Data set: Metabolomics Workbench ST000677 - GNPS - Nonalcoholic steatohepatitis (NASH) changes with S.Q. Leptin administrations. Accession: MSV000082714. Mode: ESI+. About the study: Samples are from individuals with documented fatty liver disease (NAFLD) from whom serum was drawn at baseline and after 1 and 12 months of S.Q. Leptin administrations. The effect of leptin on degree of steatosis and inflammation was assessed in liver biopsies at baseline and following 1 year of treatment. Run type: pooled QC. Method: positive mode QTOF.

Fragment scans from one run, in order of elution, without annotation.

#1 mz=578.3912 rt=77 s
184.0721 / 1443 | 502.3258 / 579 | 520.3382 / 9999 | 578.3935 / 1697

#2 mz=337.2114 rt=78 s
59.0629 / 9999 | 133.0615 / 309 | 187.1052 / 342 | 216.9492 / 640
279.0895 / 594 | 337.2137 / 5678

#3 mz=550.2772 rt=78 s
104.1061 / 1316 | 119.0872 / 3215 | 265.1092 / 1477 | 272.2606 / 2826
311.2633 / 913 | 399.1768 / 1081 | 447.2446 / 895 | 477.2198 / 976
483.2549 / 879 | 491.2725 / 7154 | 515.3994 / 1549 | 533.2579 / 9999
542.3298 / 1557 | 550.2787 / 4719

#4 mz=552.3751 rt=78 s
104.1067 / 324 | 184.0742 / 1024 | 274.2780 / 231 | 476.3101 / 637
481.3654 / 252 | 494.3222 / 9999 | 499.3793 / 203 | 517.3853 / 737
535.3933 / 276 | 552.3730 / 2043

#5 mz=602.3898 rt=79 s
104.1066 / 210 | 184.0723 / 1030 | 526.3302 / 486 | 544.3400 / 9999
602.3891 / 1676

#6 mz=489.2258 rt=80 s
59.0632 / 2406 | 119.0865 / 791 | 120.0884 / 520 | 135.0746 / 272
136.0800 / 242 | 249.1149 / 615 | 416.1956 / 291 | 416.2228 / 1324
418.3781 / 425 | 431.1732 / 512 | 436.3667 / 217 | 454.3954 / 277
472.2819 / 1761 | 489.2266 / 9999

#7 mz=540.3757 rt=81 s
104.1061 / 447 | 184.0745 / 1136 | 439.2076 / 262 | 457.1983 / 237
464.3146 / 594 | 479.1689 / 297 | 479.1939 / 905 | 481.2377 / 350
482.3228 / 9999 | 503.3161 / 529 | 505.4105 / 927 | 522.4147 / 555
523.4288 / 617 | 540.3806 / 1470

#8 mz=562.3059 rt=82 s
104.1060 / 404 | 203.0118 / 768 | 452.1643 / 594 | 503.2532 / 418
504.3578 / 314 | 542.3159 / 1301 | 544.3621 / 326 | 544.4016 / 326
545.2350 / 326 | 545.3059 / 435 | 558.2939 / 330 | 558.3128 / 330
560.5405 / 551 | 562.3038 / 9999

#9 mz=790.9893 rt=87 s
184.0714 / 765 | 459.2392 / 644 | 460.2504 / 681 | 483.2469 / 2424
496.3317 / 475 | 518.3193 / 2510 | 519.3241 / 695 | 520.3392 / 5000
542.3223 / 9999 | 543.3243 / 4108 | 544.3285 / 1608 | 566.3016 / 497
566.3213 / 537 | 790.9870 / 7821

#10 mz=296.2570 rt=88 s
121.0288 / 324 | 149.0238 / 9999 | 205.0862 / 1830 | 279.1592 / 2131
296.2590 / 546

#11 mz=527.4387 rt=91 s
59.0618 / 2473 | 104.1078 / 291 | 184.0744 / 162 | 240.0952 / 236
313.2741 / 255 | 425.1526 / 198 | 455.1936 / 330 | 467.1399 / 208
468.2663 / 451 | 468.2891 / 243 | 492.3804 / 267 | 520.3364 / 220
525.6589 / 184 | 527.4442 / 9999

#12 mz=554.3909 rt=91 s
184.0734 / 3371 | 478.3289 / 432 | 496.3400 / 9999 | 554.3920 / 1797

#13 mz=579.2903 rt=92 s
184.0747 / 424 | 301.1412 / 9999 | 460.2595 / 232 | 519.3275 / 1306
520.3400 / 731 | 521.3423 / 5087 | 579.2977 / 2536

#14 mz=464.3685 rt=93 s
163.1451 / 1158 | 167.1050 / 1214 | 187.1443 / 1156 | 205.1560 / 2329
223.1707 / 8246 | 387.3229 / 1082 | 391.1083 / 740 | 393.3144 / 819
401.3454 / 1783 | 411.3224 / 3266 | 429.3382 / 3076 | 447.1689 / 4682
447.3470 / 9999 | 464.3723 / 8295

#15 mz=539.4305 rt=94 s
343.2568 / 520 | 375.3642 / 584 | 379.2842 / 933 | 391.3601 / 1254
393.3684 / 754 | 405.3673 / 649 | 467.3979 / 875 | 485.4003 / 933
486.4110 / 551 | 503.4140 / 4416 | 504.4083 / 1473 | 521.4205 / 9999
522.4277 / 2262 | 539.4325 / 5961

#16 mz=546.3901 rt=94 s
86.0971 / 335 | 104.1078 / 2082 | 124.9995 / 359 | 184.0728 / 9999
258.1103 / 329 | 363.2910 / 253 | 469.2687 / 220 | 528.3453 / 4985
544.6157 / 383

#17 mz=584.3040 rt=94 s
104.1051 / 329 | 184.0721 / 484 | 421.2281 / 933 | 478.3481 / 133
479.3333 / 347 | 496.3407 / 1037 | 497.3382 / 3447 | 518.3356 / 208
524.3162 / 345 | 524.3476 / 265 | 525.2366 / 1540 | 549.4596 / 429
567.4609 / 203 | 584.3124 / 9999

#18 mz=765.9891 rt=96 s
459.2473 / 2270 | 518.3218 / 9999 | 519.3252 / 685 | 765.9829 / 2193

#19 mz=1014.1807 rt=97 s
104.1069 / 231 | 459.2467 / 2415 | 460.2491 / 499 | 518.3210 / 9999
519.3234 / 3811

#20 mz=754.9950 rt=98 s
104.1079 / 297 | 184.0744 / 558 | 459.2480 / 1708 | 478.3289 / 507
496.3369 / 7607 | 497.3419 / 709 | 518.3200 / 9999 | 519.3270 / 728
754.9899 / 3244

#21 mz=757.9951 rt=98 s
146.9809 / 370 | 443.2762 / 257 | 459.2431 / 1670 | 501.3610 / 273
502.3410 / 1870 | 502.3644 / 593 | 518.3188 / 9999 | 519.3223 / 828
519.3503 / 417 | 595.1914 / 2440 | 632.1614 / 307 | 757.9879 / 3130

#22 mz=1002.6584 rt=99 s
459.2456 / 82 | 496.3387 / 907 | 518.3216 / 577 | 534.2980 / 76
991.6714 / 3703 | 992.6775 / 394 | 1002.6566 / 9999

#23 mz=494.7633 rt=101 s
88.1156 / 3375 | 104.1050 / 2241 | 184.0730 / 9676 | 229.0015 / 4057
431.1788 / 3317 | 435.1628 / 9999 | 459.3849 / 4402 | 473.2704 / 4964
476.3758 / 3488 | 477.2142 / 5798 | 477.2309 / 2992 | 477.3834 / 5798
478.2268 / 2496 | 478.3202 / 4367

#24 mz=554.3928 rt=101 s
104.1069 / 284 | 184.0729 / 1219 | 478.3290 / 793 | 496.3385 / 9999
554.3918 / 1334

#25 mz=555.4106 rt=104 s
184.0730 / 904 | 185.0761 / 219 | 479.3319 / 584 | 496.3380 / 1537
497.3433 / 9999

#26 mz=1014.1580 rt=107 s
104.1079 / 338 | 459.2515 / 2802 | 460.2479 / 514 | 485.2736 / 487
510.3668 / 458 | 518.3220 / 9999 | 519.3217 / 3868 | 532.3220 / 382
544.3331 / 2263 | 545.3355 / 989 | 1014.1468 / 1681

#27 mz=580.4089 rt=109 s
184.0724 / 1019 | 504.3435 / 619 | 522.3551 / 9999 | 580.4075 / 1590

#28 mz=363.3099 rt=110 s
59.0629 / 722 | 89.0599 / 1753 | 93.0720 / 454 | 133.0823 / 2349
159.1188 / 395 | 184.9856 / 426 | 195.1227 / 8127 | 242.9510 / 733
251.0432 / 6934 | 281.1832 / 2290 | 296.2312 / 539 | 303.2179 / 9999
303.2478 / 819 | 346.0404 / 1166

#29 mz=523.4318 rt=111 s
86.0969 / 424 | 104.1070 / 2612 | 105.1101 / 793 | 124.9993 / 706
166.0619 / 243 | 184.0727 / 9999 | 185.0757 / 3738 | 258.1092 / 336
340.2923 / 823 | 446.2755 / 396 | 505.3485 / 7779 | 521.6942 / 837

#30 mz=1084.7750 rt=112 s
485.2665 / 494 | 544.3367 / 9999 | 545.3433 / 229 | 1084.7800 / 8202

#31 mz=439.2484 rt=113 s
133.0632 / 266 | 135.0802 / 389 | 207.1006 / 489 | 263.1291 / 263
319.1938 / 9999 | 379.2181 / 1689 | 439.2465 / 4619

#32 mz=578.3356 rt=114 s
88.1130 / 2112 | 184.0683 / 392 | 282.2834 / 274 | 435.1694 / 522
449.1420 / 761 | 457.2005 / 1433 | 491.2199 / 289 | 518.2609 / 2763
518.3159 / 297 | 520.3400 / 3110 | 543.4102 / 406 | 560.4583 / 387
560.4845 / 412 | 578.3338 / 9999

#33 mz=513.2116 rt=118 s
184.0732 / 251 | 457.1526 / 9999 | 513.2145 / 4428

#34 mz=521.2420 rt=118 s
184.0746 / 998 | 213.0528 / 1460 | 259.0128 / 3081 | 313.1151 / 601
314.1143 / 599 | 401.1988 / 2336 | 409.1122 / 497 | 461.2203 / 676
465.1765 / 9999 | 467.3895 / 857 | 503.3316 / 415 | 503.4087 / 3278
504.2601 / 4467 | 510.3623 / 701

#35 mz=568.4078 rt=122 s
104.1069 / 206 | 184.0726 / 1002 | 492.3416 / 624 | 510.3554 / 9999
568.4100 / 1714

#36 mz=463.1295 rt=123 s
207.0337 / 2871 | 223.0623 / 7651 | 265.0262 / 737 | 266.9972 / 1648
281.0528 / 9999 | 297.0818 / 5380 | 299.0586 / 914 | 342.0135 / 1327
355.0701 / 3222 | 371.0974 / 5878 | 445.1121 / 478 | 445.3570 / 796
445.3660 / 956 | 446.1180 / 1116

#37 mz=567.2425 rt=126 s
59.0628 / 1293 | 508.2496 / 178 | 509.3768 / 569 | 509.4036 / 133
510.3548 / 356 | 516.4055 / 179 | 526.2287 / 226 | 526.2541 / 226
531.4382 / 659 | 532.3240 / 136 | 532.4061 / 182 | 532.4284 / 136
549.4506 / 139 | 567.2383 / 9999

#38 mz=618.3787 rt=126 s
88.1127 / 2585 | 119.0862 / 63 | 531.2728 / 281 | 616.4098 / 89
618.3767 / 9999

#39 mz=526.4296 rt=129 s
89.0603 / 407 | 133.0846 / 726 | 159.0796 / 143 | 177.1110 / 387
223.0524 / 643 | 327.2011 / 3144 | 335.1766 / 150 | 397.0556 / 295
453.1213 / 2048 | 509.1857 / 7045 | 509.4070 / 1931 | 526.4311 / 9999

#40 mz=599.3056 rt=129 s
69.0461 / 683 | 111.0905 / 1116 | 119.0855 / 1083 | 133.0654 / 493
163.1088 / 371 | 219.1752 / 1048 | 397.2049 / 1295 | 411.1881 / 236
470.2365 / 315 | 479.3550 / 572 | 531.2783 / 3952 | 539.3436 / 236
582.3490 / 421 | 599.3086 / 9999

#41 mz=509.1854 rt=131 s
104.1078 / 599 | 184.0732 / 428 | 223.0505 / 571 | 279.1137 / 547
321.0290 / 358 | 335.1804 / 393 | 379.0988 / 319 | 380.0971 / 329
397.0610 / 327 | 436.1601 / 253 | 453.1264 / 1299 | 491.2201 / 233
492.2151 / 305 | 509.1866 / 9999

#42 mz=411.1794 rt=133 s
133.0645 / 3769 | 277.1049 / 723 | 308.1683 / 1240 | 310.1722 / 5288
311.1661 / 575 | 327.0756 / 393 | 351.1963 / 1047 | 351.2220 / 3242
353.2410 / 306 | 370.1885 / 313 | 393.1925 / 431 | 393.2597 / 431
394.1867 / 431 | 411.1820 / 9999

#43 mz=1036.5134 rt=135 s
397.2161 / 419 | 489.2098 / 372 | 505.3252 / 567 | 506.3521 / 1704
506.3827 / 568 | 531.2735 / 9999 | 546.3591 / 1327 | 547.2745 / 394
547.3365 / 590 | 548.2861 / 4206 | 548.3315 / 640 | 976.4854 / 1052
976.5604 / 920 | 1036.5051 / 7265

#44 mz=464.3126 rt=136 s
88.1134 / 157 | 171.1372 / 290 | 223.1691 / 323 | 292.2982 / 1616
310.3079 / 945 | 343.0214 / 152 | 383.3211 / 161 | 390.2712 / 314
401.3423 / 258 | 411.3245 / 295 | 429.3394 / 514 | 446.3035 / 958
447.3443 / 743 | 464.3094 / 9999

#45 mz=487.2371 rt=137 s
146.9796 / 101 | 151.0509 / 236 | 217.0983 / 639 | 235.1087 / 1642
281.0673 / 1379 | 295.1957 / 144 | 341.3086 / 378 | 427.2834 / 108
443.3242 / 176 | 444.2533 / 198 | 452.3607 / 89 | 467.2932 / 90
469.2127 / 136 | 487.2368 / 9999

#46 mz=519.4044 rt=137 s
104.1083 / 183 | 239.1624 / 344 | 301.2050 / 132 | 303.2321 / 157
314.2781 / 254 | 347.2890 / 181 | 389.3345 / 141 | 459.2123 / 248
459.2486 / 351 | 460.2515 / 2057 | 483.3874 / 350 | 501.3934 / 561
502.4089 / 287 | 519.3986 / 9999

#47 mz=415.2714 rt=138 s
119.0861 / 743 | 295.1949 / 9999 | 296.1966 / 270 | 313.2057 / 564
355.2179 / 2464 | 415.2756 / 951

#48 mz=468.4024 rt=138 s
133.0875 / 406 | 263.2305 / 618 | 283.1750 / 771 | 367.2071 / 505
387.3667 / 935 | 389.3354 / 941 | 391.3550 / 1941 | 391.3711 / 608
397.3466 / 1313 | 405.3691 / 2954 | 415.3582 / 9999 | 433.3681 / 8979
451.3751 / 3298 | 468.4008 / 4682

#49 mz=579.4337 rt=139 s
301.1403 / 9999 | 301.2114 / 1816 | 561.4794 / 345 | 579.4340 / 1980

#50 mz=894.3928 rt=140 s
521.1191 / 188 | 594.1700 / 770 | 594.1982 / 215 | 616.1723 / 615
638.1585 / 6728 | 656.1694 / 1045 | 656.2039 / 135 | 894.3998 / 9999

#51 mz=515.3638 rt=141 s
247.1667 / 1016 | 265.1777 / 1224 | 273.1804 / 848 | 291.1838 / 176
291.1969 / 543 | 301.1435 / 369 | 411.1713 / 379 | 434.4210 / 340
452.4064 / 220 | 452.4292 / 271 | 455.1727 / 238 | 462.4075 / 368
498.4152 / 235 | 515.3708 / 9999

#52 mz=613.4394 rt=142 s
279.2321 / 637 | 280.2343 / 637 | 335.1271 / 622 | 392.3615 / 1053
406.3753 / 882 | 435.3456 / 470 | 436.3454 / 1135 | 526.3738 / 637
542.4649 / 467 | 560.4753 / 4714 | 577.4807 / 507 | 578.4839 / 9999
596.4973 / 7382 | 613.4441 / 2844

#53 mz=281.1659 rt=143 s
121.0257 / 380 | 122.0313 / 400 | 123.0337 / 554 | 149.0235 / 5815
150.0263 / 8100 | 151.0282 / 9999 | 205.0840 / 377 | 206.0891 / 1306
207.0906 / 2539 | 281.1649 / 2876

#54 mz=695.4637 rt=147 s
104.1067 / 712 | 203.0082 / 234 | 262.0795 / 324 | 487.2946 / 215
546.3521 / 391 | 554.3346 / 9999 | 554.8324 / 607 | 562.3228 / 573
580.5438 / 1527 | 605.1953 / 628 | 661.2247 / 276 | 664.2677 / 534
695.4645 / 4047

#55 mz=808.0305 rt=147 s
487.2818 / 1571 | 546.3546 / 9999 | 547.3536 / 309 | 808.0370 / 2793

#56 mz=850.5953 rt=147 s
465.2369 / 1252 | 487.2778 / 1179 | 524.3710 / 135 | 546.3525 / 5473
568.3298 / 641 | 850.5920 / 9999

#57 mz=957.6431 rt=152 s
104.1054 / 350 | 487.2740 / 403 | 525.3658 / 191 | 546.3528 / 2834
547.3588 / 1252 | 616.1758 / 660 | 617.1790 / 1432 | 674.2339 / 417
675.2229 / 413 | 675.2514 / 241 | 786.9781 / 190 | 816.0177 / 229
816.5205 / 931 | 957.6422 / 9999

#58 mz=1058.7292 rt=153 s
104.1061 / 62 | 422.3376 / 53 | 482.3250 / 126 | 493.3380 / 111
524.3707 / 373 | 546.3493 / 806 | 547.3587 / 143 | 562.3156 / 195
618.4725 / 104 | 637.2952 / 73 | 997.5359 / 89 | 1047.7324 / 1027
1047.7993 / 52 | 1058.7200 / 9999

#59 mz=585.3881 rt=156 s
59.0665 / 77 | 163.1101 / 120 | 203.1512 / 83 | 219.1739 / 3635
220.1773 / 3791 | 221.1792 / 1957 | 465.3342 / 91 | 514.4438 / 143
525.2189 / 97 | 532.4422 / 146 | 550.4534 / 297 | 568.4222 / 100
568.4611 / 264 | 585.3904 / 9999

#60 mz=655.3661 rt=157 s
337.0245 / 206 | 393.0869 / 223 | 525.1804 / 429 | 526.1844 / 903
581.2430 / 995 | 582.2457 / 3047 | 637.3057 / 666 | 638.3079 / 9999

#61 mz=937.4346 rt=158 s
301.1411 / 3864 | 659.2885 / 9662 | 937.4390 / 9999

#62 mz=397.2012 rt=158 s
91.0569 / 125 | 107.0876 / 272 | 111.0397 / 227 | 113.0563 / 186
119.0843 / 4663 | 133.0613 / 393 | 135.0799 / 682 | 159.1126 / 166
161.0887 / 111 | 207.0956 / 189 | 263.1287 / 2534 | 315.2227 / 233
379.3310 / 256 | 397.2007 / 9999

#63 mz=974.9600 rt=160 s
581.2409 / 1058 | 637.3041 / 9999 | 638.3101 / 997 | 639.3122 / 478
640.3094 / 264 | 654.3292 / 2440 | 655.3351 / 319 | 659.2862 / 7114
660.2883 / 339 | 966.4426 / 488 | 974.9597 / 9252

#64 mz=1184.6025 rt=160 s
119.0855 / 206 | 397.2004 / 508 | 411.1797 / 252 | 531.2737 / 9999
548.2988 / 1505 | 637.3064 / 594 | 654.3292 / 256 | 1184.5996 / 5659

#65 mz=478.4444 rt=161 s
88.1123 / 9999 | 167.9910 / 499 | 285.2449 / 217 | 371.0886 / 742
397.3420 / 768 | 415.3604 / 1832 | 443.3578 / 1757 | 443.3730 / 1893
461.2182 / 1103 | 461.3639 / 2207

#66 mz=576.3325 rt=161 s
119.0855 / 2459 | 133.0666 / 478 | 235.1448 / 260 | 263.1270 / 616
307.1162 / 674 | 397.1968 / 806 | 397.2168 / 303 | 404.3663 / 569
411.1772 / 594 | 531.2713 / 9999 | 540.4357 / 278 | 558.4597 / 1525
576.3311 / 8632

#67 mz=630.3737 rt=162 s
100.1128 / 873 | 119.0866 / 1164 | 355.0650 / 245 | 397.2038 / 493
397.2260 / 234 | 411.1793 / 502 | 496.1623 / 232 | 531.2715 / 4299
548.3590 / 549 | 595.4832 / 254 | 599.8255 / 383 | 600.3143 / 1067
613.4996 / 258 | 630.3791 / 9999

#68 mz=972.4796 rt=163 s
581.2412 / 1261 | 637.3040 / 9999 | 638.3094 / 560 | 654.3311 / 3964
972.4793 / 3444

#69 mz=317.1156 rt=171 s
123.1156 / 477 | 149.1277 / 492 | 165.1239 / 793 | 245.2285 / 1093
256.9464 / 688 | 256.9656 / 732 | 263.2353 / 1033 | 264.2394 / 436
281.2474 / 4245 | 282.2462 / 445 | 282.2612 / 361 | 298.9489 / 371
299.2625 / 882 | 317.1148 / 9999

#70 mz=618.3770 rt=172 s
88.1129 / 2800 | 119.0877 / 92 | 307.1181 / 133 | 337.2374 / 482
338.2393 / 278 | 339.2528 / 425 | 340.2497 / 299 | 400.1931 / 203
531.2747 / 817 | 558.3544 / 270 | 559.1638 / 160 | 560.3691 / 150
583.4813 / 123 | 618.3768 / 9999

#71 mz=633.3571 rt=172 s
59.0622 / 9999 | 102.1289 / 3461 | 103.0872 / 4104 | 103.1345 / 1206
335.1858 / 925 | 353.2053 / 1520 | 498.1436 / 2651 | 531.2751 / 1922
571.1796 / 5827 | 571.3621 / 725 | 615.1630 / 1504 | 616.1733 / 8815
616.2006 / 6679 | 619.4944 / 2264

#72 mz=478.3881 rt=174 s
59.0626 / 376 | 88.1132 / 7001 | 167.9931 / 294 | 337.2722 / 225
346.3113 / 553 | 355.0757 / 247 | 425.3392 / 378 | 442.3851 / 276
443.3408 / 846 | 460.2427 / 281 | 460.3790 / 281 | 461.3443 / 619
476.8650 / 229 | 478.3943 / 9999

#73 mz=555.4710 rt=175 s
207.0316 / 741 | 223.0633 / 1852 | 224.0648 / 1434 | 266.9985 / 1238
268.0000 / 1334 | 281.0511 / 1366 | 282.0529 / 1600 | 355.0707 / 2971
356.0702 / 6699 | 371.1004 / 4387 | 372.1025 / 9999 | 520.1398 / 748
538.1496 / 1291 | 555.4722 / 1308

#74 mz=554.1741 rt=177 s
207.0321 / 722 | 223.0634 / 2688 | 266.9987 / 1660 | 281.0500 / 2114
297.0840 / 633 | 341.0191 / 393 | 355.0703 / 6293 | 371.1019 / 9999
429.0906 / 223 | 445.1236 / 278 | 519.1395 / 444 | 537.1506 / 1108
554.1757 / 3051

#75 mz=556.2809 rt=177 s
159.0804 / 1525 | 223.0627 / 1340 | 268.9970 / 934 | 283.0510 / 1039
355.0688 / 1512 | 356.0721 / 1203 | 357.0674 / 4804 | 371.1035 / 2583
372.1020 / 1734 | 373.1010 / 7343 | 483.1909 / 942 | 539.1519 / 919
539.2554 / 9999 | 556.2816 / 1285

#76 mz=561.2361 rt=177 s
283.1047 / 50 | 501.2907 / 84 | 502.2975 / 236 | 502.3183 / 92
525.4702 / 51 | 543.4417 / 52 | 543.4807 / 96 | 559.4581 / 71
561.2344 / 9999

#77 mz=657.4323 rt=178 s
59.0625 / 269 | 301.1384 / 1734 | 375.1809 / 245 | 377.1917 / 289
379.2811 / 567 | 379.2971 / 119 | 446.3611 / 93 | 597.2680 / 119
616.1715 / 499 | 621.4471 / 91 | 640.2769 / 333 | 640.3110 / 604
640.4827 / 105 | 657.4334 / 9999

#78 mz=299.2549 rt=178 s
96.9518 / 1490 | 130.9373 / 5537 | 141.1294 / 844 | 149.1329 / 578
156.1005 / 666 | 186.9986 / 9540 | 198.1141 / 666 | 239.0089 / 732
243.0638 / 3640 | 263.2405 / 3554 | 281.0433 / 3474 | 281.2459 / 9999
282.2791 / 1592 | 299.2525 / 5971

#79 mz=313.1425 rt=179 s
59.0604 / 540 | 91.0553 / 6186 | 95.0901 / 426 | 121.0333 / 400
149.0236 / 9999 | 205.0860 / 3000 | 268.2733 / 238 | 281.2545 / 244

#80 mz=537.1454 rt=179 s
128.9768 / 770 | 211.0320 / 800 | 223.0639 / 1365 | 267.0050 / 3569
274.9969 / 1265 | 281.0591 / 1349 | 297.0841 / 1315 | 355.0721 / 9999
371.1011 / 8837 | 403.2065 / 851 | 477.2554 / 1850 | 481.1537 / 7499
504.1296 / 761 | 519.1274 / 1737

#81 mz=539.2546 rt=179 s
104.1046 / 306 | 131.0867 / 260 | 159.0788 / 2051 | 175.0133 / 704
184.0688 / 1070 | 231.0776 / 495 | 253.1237 / 424 | 261.1147 / 312
357.0789 / 554 | 373.1022 / 686 | 483.1917 / 1435 | 521.3798 / 788
522.4255 / 894 | 539.2564 / 9999

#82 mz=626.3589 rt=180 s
88.1126 / 1525 | 151.0722 / 132 | 167.0693 / 405 | 369.3549 / 52
433.3518 / 550 | 433.3747 / 1355 | 540.2028 / 94 | 591.4598 / 147
591.4919 / 65 | 609.2740 / 166 | 609.4001 / 1429 | 609.5075 / 133
624.4100 / 134 | 626.3629 / 9999

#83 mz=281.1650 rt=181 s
121.0276 / 372 | 122.0325 / 417 | 123.0337 / 354 | 149.0222 / 5849
150.0256 / 7782 | 151.0273 / 9999 | 205.0870 / 242 | 206.0869 / 760
207.0914 / 1771 | 245.2274 / 331 | 248.9908 / 269 | 263.2307 / 440
265.0148 / 319 | 281.1649 / 2345

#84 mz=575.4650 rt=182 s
149.0221 / 806 | 205.0833 / 565 | 206.0872 / 328 | 279.1623 / 1261
280.1628 / 1279 | 389.3404 / 250 | 433.1331 / 293 | 433.1546 / 1173
433.3300 / 315 | 461.3774 / 247 | 539.4145 / 351 | 539.4573 / 698
557.4556 / 3254 | 575.4609 / 9999

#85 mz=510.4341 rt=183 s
57.0746 / 253 | 86.1000 / 328 | 89.0586 / 487 | 104.1069 / 1431
133.0871 / 977 | 177.1185 / 322 | 184.0717 / 2926 | 283.1721 / 797
299.2999 / 387 | 433.3836 / 310 | 475.3765 / 244 | 492.3411 / 661
493.4107 / 9999 | 508.7575 / 336

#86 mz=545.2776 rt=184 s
165.0322 / 297 | 183.0402 / 1152 | 229.0022 / 2553 | 379.1067 / 902
435.1695 / 9999 | 545.2806 / 4177

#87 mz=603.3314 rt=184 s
59.0628 / 595 | 229.0024 / 97 | 301.1469 / 120 | 323.2794 / 652
325.2628 / 83 | 379.1158 / 125 | 435.1705 / 1067 | 543.3607 / 342
545.2890 / 312 | 545.3539 / 72 | 585.4794 / 299 | 585.5234 / 149
601.4557 / 126 | 603.3364 / 9999

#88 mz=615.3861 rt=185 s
245.2254 / 612 | 246.2340 / 676 | 263.2368 / 1268 | 264.2416 / 723
281.2470 / 5584 | 282.2514 / 4302 | 299.2568 / 1653 | 300.2592 / 1486
317.2677 / 3837 | 318.2718 / 4093 | 562.4905 / 2633 | 580.5039 / 6103
598.5096 / 4578 | 615.3924 / 9999

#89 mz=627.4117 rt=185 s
97.0779 / 178 | 203.1393 / 180 | 219.1733 / 8842 | 301.1412 / 528
432.3932 / 203 | 434.3538 / 245 | 434.3713 / 521 | 610.4063 / 1955
610.4548 / 192 | 627.4122 / 9999

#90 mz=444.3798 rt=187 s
59.0625 / 3308 | 310.2138 / 712 | 311.2943 / 252 | 324.2371 / 420
345.3494 / 380 | 381.3683 / 1069 | 384.2556 / 308 | 391.3556 / 325
395.3190 / 378 | 408.3858 / 250 | 409.3668 / 539 | 427.3227 / 334
427.3850 / 644 | 444.3781 / 9999

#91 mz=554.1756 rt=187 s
207.0316 / 801 | 223.0620 / 2335 | 266.9987 / 1489 | 281.0499 / 2029
297.0806 / 665 | 341.0153 / 330 | 355.0671 / 6562 | 371.0997 / 9999
429.0835 / 227 | 445.1223 / 345 | 503.1115 / 246 | 519.1351 / 505
537.1481 / 1102 | 554.1759 / 3257
